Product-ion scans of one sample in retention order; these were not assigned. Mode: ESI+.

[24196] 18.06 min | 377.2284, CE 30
59.060:100 79.909:23 125.844:25 215.769:21 296.175:25 323.712:24

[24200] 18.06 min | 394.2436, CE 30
88.112:93 168.826:47 185.043:45 195.123:100 260.307:42 301.303:41

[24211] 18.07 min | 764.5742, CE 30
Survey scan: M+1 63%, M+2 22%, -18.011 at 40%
82.134:4 102.128:100 140.401:4 184.075:4 333.586:5

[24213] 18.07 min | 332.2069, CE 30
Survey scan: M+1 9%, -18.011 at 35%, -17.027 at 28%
59.060:47 67.860:47 70.885:41 86.178:45 88.112:100 319.555:48

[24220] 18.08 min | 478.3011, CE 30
88.112:100 102.128:3 187.083:2 391.328:2

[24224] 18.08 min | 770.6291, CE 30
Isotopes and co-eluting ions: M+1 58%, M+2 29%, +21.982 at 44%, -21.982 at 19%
184.073:100 447.345:69

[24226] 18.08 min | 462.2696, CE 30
56.060:35 88.112:95 102.128:100 189.189:33 394.282:38

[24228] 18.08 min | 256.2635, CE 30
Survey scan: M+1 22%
247.796:12 253.953:11 256.264:100

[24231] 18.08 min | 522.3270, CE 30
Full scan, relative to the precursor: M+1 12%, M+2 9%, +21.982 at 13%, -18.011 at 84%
76.268:23 79.592:24 83.211:29 88.112:100 102.128:29 110.144:21

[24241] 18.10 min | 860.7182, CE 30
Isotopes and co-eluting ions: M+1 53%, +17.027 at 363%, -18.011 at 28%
184.073:35 268.264:40 523.910:19 680.652:100 846.373:19

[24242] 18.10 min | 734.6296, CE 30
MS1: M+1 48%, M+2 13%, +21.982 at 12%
133.490:55 734.620:100

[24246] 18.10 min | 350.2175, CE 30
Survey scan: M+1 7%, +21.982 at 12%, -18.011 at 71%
65.107:99 96.716:86 111.496:100 127.093:97 129.742:94

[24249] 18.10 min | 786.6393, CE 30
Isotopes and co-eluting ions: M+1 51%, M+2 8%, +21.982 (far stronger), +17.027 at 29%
127.847:18 184.073:100 463.003:21 645.620:38

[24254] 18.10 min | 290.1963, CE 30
101.060:52 169.086:100 175.209:46 205.990:52

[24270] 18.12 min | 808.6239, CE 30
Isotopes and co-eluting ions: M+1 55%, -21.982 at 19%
95.085:2 121.101:1 184.074:5 204.102:2 210.076:2 250.107:6 264.123:9 400.249:1 436.284:2 504.347:2 758.587:8 776.597:56 777.601:5 808.623:100

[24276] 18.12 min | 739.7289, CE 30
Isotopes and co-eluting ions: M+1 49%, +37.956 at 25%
88.112:100 93.387:5 105.164:5 105.467:6 111.584:6 329.200:5

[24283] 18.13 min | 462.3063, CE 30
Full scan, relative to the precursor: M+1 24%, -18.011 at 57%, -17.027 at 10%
50.623:21 72.290:26 88.112:100 102.127:71 123.465:20 144.527:22 218.783:26 235.496:27

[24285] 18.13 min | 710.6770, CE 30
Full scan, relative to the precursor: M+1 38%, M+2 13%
88.112:100 91.084:58 183.824:64 443.319:75 670.620:73

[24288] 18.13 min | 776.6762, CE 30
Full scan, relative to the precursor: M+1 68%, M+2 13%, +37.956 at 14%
88.112:100 184.073:70 421.357:31

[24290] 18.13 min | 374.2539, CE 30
56.081:22 73.893:23 88.112:100 142.892:26

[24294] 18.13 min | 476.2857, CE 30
56.869:24 59.060:39 59.787:20 76.597:21 88.112:100 109.501:20 146.537:27 199.541:26 211.438:22 312.671:24

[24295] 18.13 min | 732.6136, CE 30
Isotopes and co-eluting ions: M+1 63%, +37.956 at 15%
83.085:32 89.060:100 95.087:29 133.085:42 136.833:30 177.115:39 184.074:39 290.218:31 295.759:37 423.355:36 496.903:32 591.553:34

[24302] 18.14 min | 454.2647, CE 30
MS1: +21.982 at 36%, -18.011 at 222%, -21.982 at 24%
88.112:100 89.047:54 99.089:59 333.871:63

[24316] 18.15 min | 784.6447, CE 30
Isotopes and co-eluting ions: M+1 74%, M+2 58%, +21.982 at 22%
184.073:100 213.083:34 342.387:32 347.255:31 492.977:35 518.282:34

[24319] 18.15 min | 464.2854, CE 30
74.096:100 88.112:32 102.128:24 246.922:14

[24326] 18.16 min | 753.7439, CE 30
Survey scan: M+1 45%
88.112:29 88.887:29 102.128:96 113.060:100 173.080:44 184.074:55 188.989:29 326.656:35 653.224:31

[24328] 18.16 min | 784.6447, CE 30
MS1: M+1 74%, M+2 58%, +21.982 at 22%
165.855:44 184.074:100 207.273:46 263.951:48

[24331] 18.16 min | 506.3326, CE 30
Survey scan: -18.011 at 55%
59.060:23 88.112:100 226.869:21 238.022:20

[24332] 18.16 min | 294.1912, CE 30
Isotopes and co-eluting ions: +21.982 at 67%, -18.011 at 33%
83.924:91 97.055:97 153.808:96 245.196:100

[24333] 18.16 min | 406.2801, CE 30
59.061:37 88.112:100 137.453:32 264.537:33 333.589:32

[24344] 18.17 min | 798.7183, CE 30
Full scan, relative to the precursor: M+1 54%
95.027:46 96.056:48 113.060:100 173.081:58 184.073:99 516.982:47 608.552:50 612.652:41 738.606:71

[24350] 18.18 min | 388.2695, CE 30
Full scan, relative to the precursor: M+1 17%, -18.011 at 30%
88.112:100 200.925:13 245.906:11 278.763:11

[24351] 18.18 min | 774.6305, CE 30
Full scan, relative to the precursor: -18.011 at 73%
115.132:11 184.073:43 272.237:12 603.568:26 635.601:14 669.741:17 715.623:100

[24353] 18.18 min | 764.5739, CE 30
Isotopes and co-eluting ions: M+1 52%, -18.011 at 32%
88.112:8 102.128:100 127.861:5 184.073:8

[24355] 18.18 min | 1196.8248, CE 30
173.427:85 557.910:87 829.919:100

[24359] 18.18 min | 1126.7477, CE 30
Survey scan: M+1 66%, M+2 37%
119.085:100 133.065:20 158.123:7 242.864:8 339.802:9 635.425:18 1056.530:9

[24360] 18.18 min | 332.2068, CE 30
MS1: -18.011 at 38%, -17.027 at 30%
59.288:87 65.871:94 87.028:91 106.110:89 145.100:99 150.540:100

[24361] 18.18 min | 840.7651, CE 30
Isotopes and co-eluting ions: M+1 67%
88.112:100 184.074:3 294.259:2 445.815:2 699.634:7 700.636:2

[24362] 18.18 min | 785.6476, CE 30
87.062:40 114.820:39 115.201:39 129.311:39 184.073:100 384.882:43 406.543:45

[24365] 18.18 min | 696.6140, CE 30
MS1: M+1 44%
88.112:100 184.074:67 284.822:55 377.969:61 424.352:77 440.165:52 451.201:57 494.230:69

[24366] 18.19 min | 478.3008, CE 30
56.070:2 59.060:3 88.112:100 377.065:2

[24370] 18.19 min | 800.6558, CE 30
86.998:15 110.041:17 184.073:100 300.779:18 347.100:16 662.341:16

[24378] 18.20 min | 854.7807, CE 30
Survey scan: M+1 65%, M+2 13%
102.128:100 184.074:11 194.822:6 439.985:6

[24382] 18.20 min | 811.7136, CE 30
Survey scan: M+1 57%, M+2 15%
184.073:100 208.760:31 250.254:35 396.015:33

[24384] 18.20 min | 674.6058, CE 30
104.093:61 150.867:71 184.075:100 384.323:79 432.110:64

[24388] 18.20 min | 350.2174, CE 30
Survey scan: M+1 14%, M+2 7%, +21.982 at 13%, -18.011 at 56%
61.047:96 73.997:93 268.699:100 292.156:93

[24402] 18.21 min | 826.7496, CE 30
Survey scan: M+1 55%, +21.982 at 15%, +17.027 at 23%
88.112:10 164.009:14 184.074:38 238.252:19 250.252:100 251.256:80 429.172:11 640.253:11 645.639:12 646.645:31 648.651:13

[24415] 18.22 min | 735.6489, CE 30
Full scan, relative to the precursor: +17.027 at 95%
83.085:50 88.112:72 95.085:64 97.065:54 113.060:100 146.038:57 344.945:55 545.564:80 690.177:47 712.649:49

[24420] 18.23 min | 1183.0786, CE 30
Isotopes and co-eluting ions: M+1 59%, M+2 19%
311.346:100 330.348:99 412.420:86 633.068:88

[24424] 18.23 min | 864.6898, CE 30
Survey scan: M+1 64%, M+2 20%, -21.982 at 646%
96.077:5 184.074:12 419.651:2 864.688:100

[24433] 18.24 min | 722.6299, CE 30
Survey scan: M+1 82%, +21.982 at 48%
77.028:69 86.426:61 88.112:100 136.411:70 379.127:82

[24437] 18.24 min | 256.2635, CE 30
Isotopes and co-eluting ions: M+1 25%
111.043:12 178.831:12 194.010:21 256.264:100

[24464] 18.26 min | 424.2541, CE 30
88.112:100 89.060:80 133.086:91 239.147:58 265.844:40

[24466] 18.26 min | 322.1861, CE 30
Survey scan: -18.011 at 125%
56.420:94 82.269:99 87.448:100 112.933:95

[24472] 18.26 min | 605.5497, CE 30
81.070:3 88.112:4 95.086:4 238.253:47 239.256:19 250.253:100 251.256:48 268.263:17 269.268:8

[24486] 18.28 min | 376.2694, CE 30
59.060:22 82.068:18 88.112:100 122.946:17

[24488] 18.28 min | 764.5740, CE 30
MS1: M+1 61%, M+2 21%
88.112:4 102.128:100 228.907:3 654.274:3

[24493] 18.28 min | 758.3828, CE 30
184.074:100 207.943:31 675.612:48 676.613:56

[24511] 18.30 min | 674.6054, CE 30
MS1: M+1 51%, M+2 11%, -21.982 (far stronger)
74.956:6 674.606:100

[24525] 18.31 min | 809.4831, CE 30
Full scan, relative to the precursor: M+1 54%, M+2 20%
89.943:6 147.115:1 184.072:1 451.128:1 453.140:3 507.193:1 509.203:6 563.244:1 565.263:2 621.323:3 695.501:1 753.423:4 809.483:100

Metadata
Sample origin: Caenorhabditis elegans
Acquired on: Thermo Orbitrap ID-X Tribrid
Run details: medium: NGM plates with OP50, 51 mM NaCl; method: positive mode lipidomics, C18; genotype: osm-8(dr170) ptr-23(dr180) double mutant; time: day 1 adult; material: whole worms (day 1 adults); sample source: C.Elegans tissue
Study: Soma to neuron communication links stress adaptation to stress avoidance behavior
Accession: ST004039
